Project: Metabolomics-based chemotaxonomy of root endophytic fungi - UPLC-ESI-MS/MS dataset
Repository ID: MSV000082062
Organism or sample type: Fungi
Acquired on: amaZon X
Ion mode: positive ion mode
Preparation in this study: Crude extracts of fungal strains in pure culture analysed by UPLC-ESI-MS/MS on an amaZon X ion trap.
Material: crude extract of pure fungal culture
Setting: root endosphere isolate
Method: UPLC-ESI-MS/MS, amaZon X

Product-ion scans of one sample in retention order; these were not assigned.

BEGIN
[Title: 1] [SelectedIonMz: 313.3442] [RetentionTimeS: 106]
mz=123.0531 intensity=44
mz=133.0215 intensity=51
mz=134.0531 intensity=36
mz=227.1466 intensity=59
mz=229.9594 intensity=39
mz=235.1470 intensity=45
mz=238.8347 intensity=61
mz=239.2420 intensity=53
mz=253.1923 intensity=56
mz=256.0843 intensity=42
mz=267.1863 intensity=94
mz=293.9591 intensity=29
mz=295.0456 intensity=76
mz=297.3381 intensity=100
END

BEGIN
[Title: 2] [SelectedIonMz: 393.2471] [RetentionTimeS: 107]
mz=157.0264 intensity=25
mz=169.0530 intensity=24
mz=215.1468 intensity=23
mz=229.0857 intensity=28
mz=251.2227 intensity=29
mz=267.1270 intensity=50
mz=268.1176 intensity=100
mz=269.1731 intensity=95
mz=269.9478 intensity=45
mz=279.0508 intensity=40
mz=335.2134 intensity=23
mz=370.3010 intensity=19
mz=375.2377 intensity=40
mz=376.2772 intensity=84
END

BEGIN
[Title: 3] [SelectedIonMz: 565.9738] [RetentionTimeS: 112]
mz=451.0423 intensity=43
mz=486.0703 intensity=25
mz=486.8967 intensity=23
mz=489.9786 intensity=37
mz=491.0304 intensity=64
mz=503.0626 intensity=33
mz=504.9347 intensity=50
mz=507.9735 intensity=74
mz=509.2091 intensity=53
mz=531.1683 intensity=21
mz=546.7709 intensity=21
mz=547.1695 intensity=22
mz=548.0184 intensity=100
mz=548.9852 intensity=31
END

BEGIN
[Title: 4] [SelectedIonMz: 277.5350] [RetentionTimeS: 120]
mz=147.0210 intensity=6
mz=161.0838 intensity=12
mz=171.9902 intensity=12
mz=175.0217 intensity=13
mz=202.8658 intensity=7
mz=208.1155 intensity=7
mz=231.9594 intensity=13
mz=232.9874 intensity=100
mz=234.1155 intensity=20
mz=237.7718 intensity=9
mz=246.9906 intensity=21
mz=259.1156 intensity=5
mz=260.0212 intensity=3
mz=275.8323 intensity=3
END

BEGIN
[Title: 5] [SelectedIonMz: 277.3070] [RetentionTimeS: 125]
mz=163.0845 intensity=23
mz=175.2094 intensity=14
mz=177.0216 intensity=23
mz=179.1860 intensity=50
mz=194.8967 intensity=23
mz=207.2110 intensity=37
mz=219.1157 intensity=14
mz=220.9910 intensity=27
mz=227.1461 intensity=20
mz=233.0101 intensity=100
mz=234.1103 intensity=18
mz=235.0844 intensity=24
mz=240.9291 intensity=27
mz=245.0300 intensity=49
END

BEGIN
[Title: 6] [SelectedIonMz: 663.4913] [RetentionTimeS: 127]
mz=336.2367 intensity=7
mz=375.9922 intensity=9
mz=495.1170 intensity=22
mz=496.2303 intensity=18
mz=544.1167 intensity=7
mz=549.3532 intensity=10
mz=551.2263 intensity=81
mz=552.2250 intensity=31
mz=573.9978 intensity=6
mz=607.2749 intensity=100
mz=607.4578 intensity=25
mz=608.3605 intensity=18
mz=628.9614 intensity=10
mz=644.1812 intensity=7
END

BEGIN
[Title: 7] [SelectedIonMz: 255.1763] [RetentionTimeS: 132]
mz=109.0904 intensity=6
mz=140.9281 intensity=5
mz=164.2087 intensity=2
mz=192.9800 intensity=100
mz=210.9987 intensity=40
mz=212.9893 intensity=15
mz=213.2037 intensity=3
mz=217.0084 intensity=5
mz=219.1467 intensity=3
mz=235.0369 intensity=6
mz=236.8820 intensity=10
mz=237.0559 intensity=5
mz=238.9767 intensity=4
mz=239.9810 intensity=5
END

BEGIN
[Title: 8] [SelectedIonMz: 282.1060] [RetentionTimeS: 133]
mz=123.0973 intensity=18
mz=128.0867 intensity=18
mz=163.1082 intensity=17
mz=165.1321 intensity=26
mz=177.0322 intensity=15
mz=179.1385 intensity=30
mz=180.0139 intensity=33
mz=208.0460 intensity=21
mz=245.1984 intensity=17
mz=247.1088 intensity=69
mz=247.2790 intensity=30
mz=248.2050 intensity=17
mz=263.1753 intensity=15
mz=265.1614 intensity=100
END

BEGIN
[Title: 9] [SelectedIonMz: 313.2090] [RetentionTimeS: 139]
mz=109.1250 intensity=56
mz=123.0774 intensity=74
mz=144.9906 intensity=74
mz=156.0846 intensity=26
mz=163.0844 intensity=29
mz=171.0214 intensity=28
mz=203.0844 intensity=33
mz=239.1682 intensity=46
mz=266.0243 intensity=41
mz=277.0851 intensity=38
mz=293.0844 intensity=23
mz=294.2354 intensity=42
mz=295.1128 intensity=100
mz=296.8987 intensity=51
END

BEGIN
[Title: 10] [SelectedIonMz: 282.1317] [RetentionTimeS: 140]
mz=105.0442 intensity=16
mz=109.1153 intensity=13
mz=139.0533 intensity=13
mz=149.1438 intensity=30
mz=163.1396 intensity=17
mz=179.9978 intensity=41
mz=225.9722 intensity=19
mz=245.1323 intensity=24
mz=247.2053 intensity=96
mz=248.3005 intensity=14
mz=263.1566 intensity=14
mz=264.9287 intensity=22
mz=265.2439 intensity=100
mz=266.2209 intensity=18
END

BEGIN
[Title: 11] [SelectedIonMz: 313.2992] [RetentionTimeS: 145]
mz=103.0205 intensity=42
mz=109.1332 intensity=54
mz=121.0182 intensity=100
mz=214.0550 intensity=45
mz=221.2288 intensity=44
mz=238.1505 intensity=37
mz=239.1801 intensity=37
mz=243.9907 intensity=40
mz=257.1417 intensity=37
mz=266.9786 intensity=63
mz=267.9593 intensity=47
mz=282.9908 intensity=33
mz=297.1474 intensity=38
mz=297.8354 intensity=59
END

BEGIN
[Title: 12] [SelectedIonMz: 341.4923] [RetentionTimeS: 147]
mz=109.1429 intensity=43
mz=122.0526 intensity=55
mz=187.1780 intensity=60
mz=222.1781 intensity=66
mz=243.2718 intensity=73
mz=264.0220 intensity=69
mz=282.2807 intensity=47
mz=283.8032 intensity=39
mz=285.2045 intensity=53
mz=312.0406 intensity=43
mz=317.2117 intensity=57
mz=322.1270 intensity=100
mz=324.2160 intensity=58
mz=339.2407 intensity=60
END

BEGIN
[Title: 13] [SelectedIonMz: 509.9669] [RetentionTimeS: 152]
mz=274.2568 intensity=23
mz=307.8856 intensity=39
mz=317.9785 intensity=38
mz=339.0056 intensity=47
mz=355.9593 intensity=27
mz=379.3343 intensity=24
mz=379.9327 intensity=100
mz=381.8889 intensity=31
mz=391.9179 intensity=41
mz=396.8046 intensity=29
mz=405.9932 intensity=25
mz=434.2718 intensity=24
mz=464.0522 intensity=56
mz=492.0157 intensity=78
END

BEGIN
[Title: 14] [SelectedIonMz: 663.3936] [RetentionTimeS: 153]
mz=336.0793 intensity=16
mz=495.2323 intensity=20
mz=496.1198 intensity=9
mz=496.2953 intensity=14
mz=550.1887 intensity=8
mz=551.2468 intensity=100
mz=551.5924 intensity=10
mz=552.2323 intensity=27
mz=602.9867 intensity=9
mz=607.3538 intensity=79
mz=608.0849 intensity=8
mz=608.3311 intensity=11
mz=616.0992 intensity=11
mz=619.0686 intensity=9
END

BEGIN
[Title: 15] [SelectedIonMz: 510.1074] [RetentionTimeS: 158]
mz=255.0514 intensity=55
mz=264.0419 intensity=100
mz=280.0389 intensity=65
mz=281.9336 intensity=76
mz=304.7408 intensity=58
mz=305.9594 intensity=67
mz=372.8350 intensity=53
mz=380.0984 intensity=94
mz=408.9952 intensity=94
mz=409.9435 intensity=54
mz=452.0534 intensity=61
mz=464.1176 intensity=54
mz=474.1748 intensity=88
mz=491.7420 intensity=60
END

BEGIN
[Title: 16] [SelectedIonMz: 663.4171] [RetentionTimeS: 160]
mz=336.1539 intensity=9
mz=495.1349 intensity=50
mz=495.2942 intensity=10
mz=551.2550 intensity=100
mz=552.2511 intensity=26
mz=553.2719 intensity=8
mz=563.0809 intensity=7
mz=607.2919 intensity=60
mz=607.5411 intensity=8
mz=608.2117 intensity=24
mz=608.3959 intensity=7
mz=616.8937 intensity=8
mz=628.1156 intensity=8
mz=644.0429 intensity=17
END

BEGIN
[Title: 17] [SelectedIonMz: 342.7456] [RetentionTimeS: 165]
mz=161.8967 intensity=70
mz=212.0533 intensity=41
mz=216.9279 intensity=68
mz=228.1155 intensity=40
mz=231.0340 intensity=100
mz=261.9920 intensity=64
mz=267.3080 intensity=39
mz=268.7406 intensity=42
mz=282.8546 intensity=68
mz=312.9909 intensity=59
mz=315.0067 intensity=43
mz=324.0532 intensity=97
mz=327.0859 intensity=62
mz=328.1159 intensity=56
END

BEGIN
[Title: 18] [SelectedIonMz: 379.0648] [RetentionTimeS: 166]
mz=157.1001 intensity=42
mz=171.0729 intensity=78
mz=185.0757 intensity=100
mz=237.0233 intensity=28
mz=246.8400 intensity=28
mz=251.0824 intensity=50
mz=253.1312 intensity=24
mz=331.1162 intensity=34
mz=332.0500 intensity=40
mz=333.9174 intensity=33
mz=334.1044 intensity=49
mz=337.0647 intensity=28
mz=362.3347 intensity=30
mz=375.8119 intensity=24
END

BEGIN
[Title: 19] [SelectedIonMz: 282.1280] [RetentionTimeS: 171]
mz=109.0889 intensity=24
mz=121.0751 intensity=28
mz=124.9282 intensity=28
mz=134.9999 intensity=24
mz=147.9978 intensity=24
mz=149.0639 intensity=30
mz=165.1267 intensity=26
mz=180.0342 intensity=44
mz=206.9197 intensity=17
mz=245.2593 intensity=29
mz=247.1828 intensity=77
mz=253.1321 intensity=20
mz=263.3321 intensity=22
mz=265.2322 intensity=100
END

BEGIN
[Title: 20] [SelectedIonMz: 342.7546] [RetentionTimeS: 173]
mz=122.9979 intensity=23
mz=137.1413 intensity=31
mz=231.1004 intensity=38
mz=249.2407 intensity=24
mz=251.2285 intensity=32
mz=285.2032 intensity=35
mz=286.0217 intensity=28
mz=306.1794 intensity=23
mz=307.0530 intensity=48
mz=311.1387 intensity=28
mz=322.9567 intensity=48
mz=325.2329 intensity=43
mz=325.9418 intensity=26
mz=327.1090 intensity=100
END

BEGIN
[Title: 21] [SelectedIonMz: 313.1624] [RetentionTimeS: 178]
mz=101.0218 intensity=36
mz=132.9954 intensity=49
mz=145.0080 intensity=65
mz=176.8786 intensity=71
mz=188.0165 intensity=79
mz=191.0852 intensity=59
mz=228.1780 intensity=49
mz=250.9892 intensity=37
mz=267.0609 intensity=50
mz=277.3344 intensity=60
mz=288.8973 intensity=53
mz=293.0490 intensity=100
mz=295.1235 intensity=68
mz=296.1780 intensity=62
END

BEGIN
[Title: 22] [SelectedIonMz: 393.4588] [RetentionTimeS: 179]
mz=143.0843 intensity=24
mz=171.9907 intensity=26
mz=226.0374 intensity=24
mz=251.1584 intensity=77
mz=255.0727 intensity=19
mz=267.0510 intensity=43
mz=268.1683 intensity=100
mz=269.1262 intensity=84
mz=293.2097 intensity=20
mz=311.1611 intensity=26
mz=335.0795 intensity=24
mz=375.0677 intensity=29
mz=377.3183 intensity=35
mz=379.1069 intensity=23
END

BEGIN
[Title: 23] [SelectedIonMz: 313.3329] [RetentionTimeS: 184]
mz=123.1074 intensity=88
mz=145.0414 intensity=51
mz=165.0953 intensity=39
mz=188.0469 intensity=64
mz=209.2454 intensity=49
mz=226.0844 intensity=35
mz=254.1224 intensity=45
mz=257.2071 intensity=100
mz=269.0541 intensity=69
mz=276.9663 intensity=55
mz=277.3369 intensity=35
mz=295.2731 intensity=80
mz=297.0489 intensity=38
mz=303.1156 intensity=65
END

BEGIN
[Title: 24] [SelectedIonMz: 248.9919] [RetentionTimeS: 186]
mz=106.9852 intensity=58
mz=145.0837 intensity=32
mz=145.9589 intensity=17
mz=160.0221 intensity=26
mz=179.9270 intensity=12
mz=187.0757 intensity=71
mz=191.1468 intensity=20
mz=197.0153 intensity=100
mz=204.0795 intensity=7
mz=205.0906 intensity=40
mz=215.0533 intensity=19
mz=224.9127 intensity=68
mz=232.0969 intensity=22
mz=234.0219 intensity=52
END

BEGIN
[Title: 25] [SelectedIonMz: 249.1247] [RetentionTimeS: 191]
mz=116.0497 intensity=19
mz=141.1495 intensity=7
mz=173.0109 intensity=2
mz=181.0836 intensity=22
mz=184.1153 intensity=30
mz=196.9531 intensity=3
mz=203.0306 intensity=17
mz=207.2391 intensity=100
mz=213.0906 intensity=2
mz=216.8973 intensity=20
mz=219.1160 intensity=30
mz=226.8331 intensity=6
mz=228.7799 intensity=14
mz=229.1009 intensity=18
END

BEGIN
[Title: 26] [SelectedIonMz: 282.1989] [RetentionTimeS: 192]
mz=114.1218 intensity=26
mz=127.0905 intensity=17
mz=149.0929 intensity=28
mz=152.8469 intensity=19
mz=163.1584 intensity=15
mz=166.0720 intensity=14
mz=179.9965 intensity=30
mz=227.1783 intensity=15
mz=246.2293 intensity=15
mz=247.2704 intensity=100
mz=261.9952 intensity=18
mz=263.2538 intensity=32
mz=265.2458 intensity=90
mz=271.7921 intensity=19
END

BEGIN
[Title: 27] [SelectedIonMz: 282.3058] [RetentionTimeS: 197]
mz=107.0531 intensity=29
mz=135.1511 intensity=27
mz=147.0725 intensity=24
mz=150.1156 intensity=40
mz=151.1013 intensity=50
mz=180.9292 intensity=25
mz=191.0942 intensity=100
mz=192.0219 intensity=32
mz=239.0380 intensity=32
mz=247.0308 intensity=56
mz=247.2341 intensity=96
mz=248.2455 intensity=30
mz=263.1718 intensity=30
mz=265.1408 intensity=59
END

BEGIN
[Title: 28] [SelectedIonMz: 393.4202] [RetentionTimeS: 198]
mz=118.0194 intensity=20
mz=198.9279 intensity=20
mz=251.1059 intensity=40
mz=261.0334 intensity=16
mz=267.1367 intensity=53
mz=268.1936 intensity=100
mz=268.9291 intensity=27
mz=269.1911 intensity=37
mz=283.1130 intensity=23
mz=335.0102 intensity=33
mz=374.1984 intensity=36
mz=375.0117 intensity=38
mz=376.1928 intensity=42
mz=377.1996 intensity=54
END

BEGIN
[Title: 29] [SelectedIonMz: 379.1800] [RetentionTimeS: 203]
mz=157.0655 intensity=41
mz=157.9594 intensity=33
mz=159.1506 intensity=29
mz=171.0531 intensity=45
mz=184.1469 intensity=30
mz=197.0303 intensity=40
mz=199.0347 intensity=28
mz=209.0458 intensity=43
mz=237.8344 intensity=33
mz=251.1414 intensity=59
mz=252.1107 intensity=54
mz=253.2130 intensity=100
mz=322.0842 intensity=34
mz=361.2042 intensity=28
END

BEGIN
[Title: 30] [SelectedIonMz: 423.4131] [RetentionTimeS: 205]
mz=187.0533 intensity=70
mz=225.9593 intensity=77
mz=297.0451 intensity=100
mz=328.9617 intensity=67
mz=334.0663 intensity=67
mz=338.0770 intensity=75
mz=340.0841 intensity=78
mz=379.0756 intensity=56
mz=385.0298 intensity=68
mz=387.4301 intensity=70
mz=389.0183 intensity=84
mz=399.2634 intensity=52
mz=401.3390 intensity=63
mz=404.7282 intensity=63
END

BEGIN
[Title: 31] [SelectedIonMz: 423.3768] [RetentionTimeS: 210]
mz=125.0845 intensity=43
mz=239.1151 intensity=41
mz=268.0029 intensity=47
mz=285.2405 intensity=40
mz=317.0239 intensity=55
mz=340.1156 intensity=43
mz=361.1369 intensity=100
mz=379.1148 intensity=92
mz=381.4014 intensity=95
mz=383.0244 intensity=84
mz=390.1229 intensity=64
mz=396.2602 intensity=61
mz=405.8745 intensity=45
mz=407.3219 intensity=62
END

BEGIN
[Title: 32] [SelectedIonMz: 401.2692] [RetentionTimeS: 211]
mz=133.0462 intensity=66
mz=145.0751 intensity=66
mz=146.9333 intensity=35
mz=189.0203 intensity=72
mz=215.0916 intensity=50
mz=237.0603 intensity=58
mz=239.0140 intensity=36
mz=251.0780 intensity=41
mz=317.1922 intensity=29
mz=339.9427 intensity=29
mz=346.2406 intensity=27
mz=357.0373 intensity=100
mz=382.9586 intensity=32
mz=384.9626 intensity=31
END

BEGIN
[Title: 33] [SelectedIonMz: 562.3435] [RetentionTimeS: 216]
mz=442.9280 intensity=20
mz=446.9899 intensity=100
mz=448.0285 intensity=24
mz=470.9967 intensity=21
mz=487.0052 intensity=63
mz=487.9857 intensity=16
mz=497.0050 intensity=14
mz=503.9705 intensity=64
mz=504.9530 intensity=29
mz=515.0107 intensity=71
mz=516.0172 intensity=31
mz=528.9326 intensity=21
mz=529.9105 intensity=14
mz=544.0348 intensity=21
END

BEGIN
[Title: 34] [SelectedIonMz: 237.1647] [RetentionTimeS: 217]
mz=109.0169 intensity=6
mz=111.0458 intensity=16
mz=137.0438 intensity=37
mz=139.0376 intensity=30
mz=145.1149 intensity=5
mz=147.0634 intensity=8
mz=149.0013 intensity=44
mz=150.9980 intensity=8
mz=155.0456 intensity=6
mz=165.0208 intensity=20
mz=167.0344 intensity=10
mz=177.0525 intensity=7
mz=178.9457 intensity=12
mz=192.9734 intensity=100
END

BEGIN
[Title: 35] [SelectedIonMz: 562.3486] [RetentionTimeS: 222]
mz=309.1169 intensity=34
mz=323.0399 intensity=30
mz=446.9670 intensity=100
mz=447.9286 intensity=27
mz=460.0087 intensity=20
mz=484.9905 intensity=26
mz=486.9602 intensity=60
mz=497.0114 intensity=20
mz=503.9411 intensity=68
mz=514.9974 intensity=78
mz=516.1003 intensity=23
mz=528.9390 intensity=48
mz=543.9900 intensity=51
mz=544.9948 intensity=35
END

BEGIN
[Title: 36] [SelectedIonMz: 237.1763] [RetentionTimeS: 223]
mz=107.1153 intensity=22
mz=109.0576 intensity=24
mz=111.1431 intensity=29
mz=137.0274 intensity=100
mz=139.0167 intensity=49
mz=149.0589 intensity=98
mz=162.9513 intensity=36
mz=167.1633 intensity=23
mz=175.0036 intensity=38
mz=177.0392 intensity=64
mz=179.0787 intensity=25
mz=191.0555 intensity=66
mz=193.0107 intensity=71
mz=218.9648 intensity=55
END

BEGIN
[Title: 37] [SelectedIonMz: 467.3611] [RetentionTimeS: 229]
mz=273.1469 intensity=22
mz=357.1188 intensity=28
mz=361.1956 intensity=32
mz=367.1494 intensity=33
mz=379.1926 intensity=23
mz=405.0721 intensity=22
mz=405.7722 intensity=25
mz=423.1539 intensity=100
mz=434.0531 intensity=22
mz=435.0163 intensity=31
mz=435.7631 intensity=26
mz=447.8141 intensity=37
mz=448.2383 intensity=40
mz=449.1359 intensity=43
END

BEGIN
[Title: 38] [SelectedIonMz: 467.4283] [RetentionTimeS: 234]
mz=216.1467 intensity=28
mz=273.0147 intensity=26
mz=348.9926 intensity=34
mz=361.1250 intensity=27
mz=379.1151 intensity=25
mz=405.1625 intensity=43
mz=423.1579 intensity=100
mz=424.2657 intensity=39
mz=442.9593 intensity=24
mz=447.3039 intensity=35
mz=448.1954 intensity=55
mz=449.0009 intensity=35
mz=449.3028 intensity=27
mz=450.1237 intensity=35
END

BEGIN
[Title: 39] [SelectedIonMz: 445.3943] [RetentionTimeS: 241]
mz=133.0177 intensity=100
mz=145.0991 intensity=47
mz=177.0295 intensity=80
mz=189.0634 intensity=75
mz=215.0707 intensity=50
mz=276.1868 intensity=66
mz=295.1270 intensity=39
mz=313.0581 intensity=39
mz=339.1156 intensity=86
mz=357.0768 intensity=80
mz=401.1826 intensity=79
mz=426.3368 intensity=50
mz=427.2059 intensity=65
mz=428.1903 intensity=36
END

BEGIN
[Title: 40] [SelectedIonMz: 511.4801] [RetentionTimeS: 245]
mz=270.1469 intensity=21
mz=312.1403 intensity=20
mz=380.1740 intensity=20
mz=390.0529 intensity=22
mz=406.1473 intensity=19
mz=449.0247 intensity=40
mz=449.3066 intensity=52
mz=465.9594 intensity=19
mz=467.2768 intensity=100
mz=468.0560 intensity=20
mz=473.0555 intensity=21
mz=478.0532 intensity=40
mz=494.1154 intensity=19
mz=502.4280 intensity=24
END

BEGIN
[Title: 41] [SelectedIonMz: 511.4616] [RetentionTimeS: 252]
mz=256.0756 intensity=60
mz=270.9908 intensity=54
mz=273.0097 intensity=88
mz=295.8391 intensity=61
mz=380.0569 intensity=72
mz=405.2117 intensity=100
mz=423.1399 intensity=95
mz=447.9448 intensity=87
mz=449.2447 intensity=92
mz=452.9067 intensity=58
mz=467.1922 intensity=70
mz=474.0872 intensity=53
mz=493.3612 intensity=53
mz=495.5371 intensity=60
END

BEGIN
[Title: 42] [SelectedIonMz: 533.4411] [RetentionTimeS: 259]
mz=177.0227 intensity=69
mz=189.0837 intensity=38
mz=215.0854 intensity=37
mz=239.1122 intensity=59
mz=264.9594 intensity=72
mz=283.1165 intensity=52
mz=306.0221 intensity=31
mz=327.1296 intensity=33
mz=339.0902 intensity=39
mz=427.1656 intensity=43
mz=445.1261 intensity=75
mz=445.2758 intensity=36
mz=471.0728 intensity=34
mz=489.3412 intensity=100
END

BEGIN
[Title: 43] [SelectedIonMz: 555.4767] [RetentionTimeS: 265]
mz=276.8968 intensity=33
mz=361.2551 intensity=37
mz=443.2722 intensity=28
mz=467.3003 intensity=32
mz=491.1111 intensity=28
mz=493.0123 intensity=32
mz=511.0916 intensity=100
mz=511.2797 intensity=52
mz=512.2236 intensity=60
mz=516.1470 intensity=27
mz=536.0389 intensity=49
mz=536.9548 intensity=42
mz=539.0858 intensity=30
mz=544.4905 intensity=49
END

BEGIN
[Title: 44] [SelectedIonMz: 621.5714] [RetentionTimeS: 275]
mz=176.9764 intensity=36
mz=214.9956 intensity=50
mz=221.0406 intensity=47
mz=283.1035 intensity=94
mz=327.1596 intensity=55
mz=339.1382 intensity=76
mz=383.3211 intensity=38
mz=427.1981 intensity=44
mz=471.1968 intensity=43
mz=533.1980 intensity=78
mz=559.1421 intensity=35
mz=577.2111 intensity=100
mz=578.2384 intensity=60
mz=599.8660 intensity=37
END

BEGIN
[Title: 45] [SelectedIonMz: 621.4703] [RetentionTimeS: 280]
mz=176.9494 intensity=24
mz=215.1255 intensity=29
mz=239.0755 intensity=36
mz=283.1063 intensity=39
mz=307.0540 intensity=21
mz=321.0696 intensity=33
mz=339.0933 intensity=30
mz=415.2273 intensity=23
mz=460.0390 intensity=35
mz=534.1752 intensity=24
mz=558.9635 intensity=28
mz=559.8849 intensity=27
mz=562.0402 intensity=100
mz=574.2141 intensity=20
END

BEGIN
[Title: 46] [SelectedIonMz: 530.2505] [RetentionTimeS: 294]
mz=278.9274 intensity=15
mz=415.0002 intensity=100
mz=415.8972 intensity=18
mz=439.0063 intensity=14
mz=454.0253 intensity=32
mz=455.0060 intensity=88
mz=456.0456 intensity=19
mz=472.0016 intensity=57
mz=472.9978 intensity=16
mz=479.0080 intensity=48
mz=494.0330 intensity=56
mz=494.9861 intensity=18
mz=512.0367 intensity=72
mz=513.0294 intensity=47
END

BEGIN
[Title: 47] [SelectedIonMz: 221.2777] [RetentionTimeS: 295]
mz=111.0497 intensity=100
mz=116.0216 intensity=6
mz=128.9905 intensity=20
mz=135.1726 intensity=29
mz=136.9570 intensity=9
mz=153.0844 intensity=8
mz=154.9167 intensity=2
mz=164.9905 intensity=32
mz=176.9909 intensity=27
mz=179.0022 intensity=24
mz=190.9274 intensity=13
mz=192.0205 intensity=8
mz=193.0522 intensity=82
mz=203.1141 intensity=5
END

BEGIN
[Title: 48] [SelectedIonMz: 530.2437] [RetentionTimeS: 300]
mz=261.0632 intensity=28
mz=291.1162 intensity=44
mz=414.9898 intensity=100
mz=438.9931 intensity=31
mz=454.0028 intensity=30
mz=455.0030 intensity=94
mz=456.0489 intensity=30
mz=472.0121 intensity=61
mz=473.0040 intensity=24
mz=479.0310 intensity=52
mz=494.0263 intensity=62
mz=495.0299 intensity=30
mz=512.0049 intensity=92
mz=512.9999 intensity=90
END

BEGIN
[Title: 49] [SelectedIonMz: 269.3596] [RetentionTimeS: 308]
mz=141.0807 intensity=45
mz=165.1232 intensity=19
mz=175.1566 intensity=9
mz=179.0914 intensity=9
mz=181.0946 intensity=16
mz=195.0777 intensity=9
mz=205.1281 intensity=11
mz=207.0908 intensity=56
mz=209.1044 intensity=78
mz=219.1190 intensity=25
mz=225.0772 intensity=47
mz=233.0680 intensity=38
mz=251.0933 intensity=100
mz=252.1117 intensity=11
END

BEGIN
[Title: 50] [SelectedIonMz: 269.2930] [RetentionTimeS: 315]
mz=111.1197 intensity=10
mz=139.0587 intensity=9
mz=141.0217 intensity=34
mz=165.0629 intensity=22
mz=175.0715 intensity=11
mz=205.0735 intensity=9
mz=207.0592 intensity=50
mz=208.1089 intensity=9
mz=209.0826 intensity=52
mz=219.0537 intensity=14
mz=225.0833 intensity=44
mz=233.1081 intensity=32
mz=251.0765 intensity=100
mz=252.0659 intensity=10
END

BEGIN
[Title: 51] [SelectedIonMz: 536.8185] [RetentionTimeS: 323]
mz=209.0277 intensity=4
mz=233.0571 intensity=4
mz=251.0908 intensity=10
mz=267.0924 intensity=13
mz=269.1091 intensity=100
mz=270.0825 intensity=12
mz=517.2289 intensity=2
mz=520.0232 intensity=3
END

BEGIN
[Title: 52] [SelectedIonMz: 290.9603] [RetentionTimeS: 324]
mz=133.1656 intensity=4
mz=145.9872 intensity=5
mz=206.0100 intensity=9
mz=228.8039 intensity=4
mz=230.0660 intensity=13
mz=231.0448 intensity=5
mz=244.9875 intensity=27
mz=246.0277 intensity=4
mz=247.0764 intensity=30
mz=259.0479 intensity=30
mz=260.0855 intensity=6
mz=271.0507 intensity=100
mz=271.9828 intensity=9
mz=273.0619 intensity=31
END

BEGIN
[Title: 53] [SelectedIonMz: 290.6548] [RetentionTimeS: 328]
mz=206.0771 intensity=3
mz=212.9905 intensity=3
mz=219.0845 intensity=3
mz=226.0533 intensity=3
mz=244.9514 intensity=9
mz=246.0700 intensity=10
mz=247.0692 intensity=19
mz=259.0483 intensity=17
mz=261.1904 intensity=4
mz=261.9288 intensity=3
mz=263.0214 intensity=5
mz=271.0424 intensity=100
mz=272.0590 intensity=13
mz=273.1460 intensity=16
END

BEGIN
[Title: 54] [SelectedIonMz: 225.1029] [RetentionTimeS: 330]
mz=107.1309 intensity=20
mz=139.0789 intensity=22
mz=147.0239 intensity=16
mz=149.0840 intensity=18
mz=152.0605 intensity=39
mz=165.1063 intensity=78
mz=175.0321 intensity=39
mz=177.1010 intensity=34
mz=178.9906 intensity=31
mz=179.1854 intensity=26
mz=181.0417 intensity=79
mz=191.1609 intensity=32
mz=204.9809 intensity=100
mz=207.0258 intensity=67
END

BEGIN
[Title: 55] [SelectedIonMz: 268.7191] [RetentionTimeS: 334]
mz=111.0880 intensity=10
mz=139.0291 intensity=16
mz=141.0602 intensity=39
mz=147.0489 intensity=9
mz=165.1071 intensity=10
mz=181.0146 intensity=11
mz=205.0688 intensity=16
mz=207.0641 intensity=57
mz=209.0721 intensity=83
mz=219.0191 intensity=19
mz=225.0651 intensity=46
mz=233.1074 intensity=32
mz=249.0650 intensity=9
mz=251.0753 intensity=100
END

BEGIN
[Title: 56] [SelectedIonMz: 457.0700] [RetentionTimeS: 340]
mz=237.0979 intensity=19
mz=263.2055 intensity=20
mz=265.0860 intensity=32
mz=303.1536 intensity=20
mz=345.2227 intensity=60
mz=346.2055 intensity=28
mz=363.1831 intensity=24
mz=403.2011 intensity=33
mz=413.1174 intensity=29
mz=419.1810 intensity=21
mz=437.1892 intensity=99
mz=438.2484 intensity=27
mz=439.1707 intensity=100
mz=440.1336 intensity=36
END

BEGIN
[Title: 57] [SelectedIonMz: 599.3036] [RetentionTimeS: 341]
mz=351.1479 intensity=41
mz=376.9407 intensity=45
mz=511.4204 intensity=39
mz=513.2398 intensity=40
mz=535.0140 intensity=41
mz=536.0250 intensity=61
mz=537.0427 intensity=53
mz=540.6488 intensity=37
mz=563.2340 intensity=57
mz=563.9755 intensity=43
mz=580.9241 intensity=40
mz=581.2852 intensity=100
mz=581.9700 intensity=49
mz=583.1152 intensity=43
END

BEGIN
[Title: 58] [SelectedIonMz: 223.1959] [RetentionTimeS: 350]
mz=145.0181 intensity=8
mz=147.1191 intensity=4
mz=149.0699 intensity=4
mz=163.0583 intensity=11
mz=179.0623 intensity=3
mz=181.0531 intensity=100
mz=191.0224 intensity=25
mz=191.1481 intensity=8
mz=193.0494 intensity=3
mz=193.9906 intensity=3
mz=203.0343 intensity=3
mz=204.0607 intensity=3
mz=205.0950 intensity=20
mz=208.8661 intensity=3
END

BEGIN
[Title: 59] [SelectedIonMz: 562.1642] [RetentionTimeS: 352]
mz=323.0574 intensity=9
mz=366.3131 intensity=3
mz=367.3155 intensity=3
mz=380.3549 intensity=10
mz=381.4058 intensity=5
mz=398.3529 intensity=72
mz=399.3286 intensity=31
mz=400.3553 intensity=4
mz=499.0470 intensity=2
mz=560.3312 intensity=100
END

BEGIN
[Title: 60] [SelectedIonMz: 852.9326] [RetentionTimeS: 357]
mz=380.2805 intensity=3
mz=398.3144 intensity=26
mz=399.3413 intensity=8
mz=560.3346 intensity=5
mz=706.4262 intensity=100
mz=707.3577 intensity=43
mz=708.4136 intensity=10
END
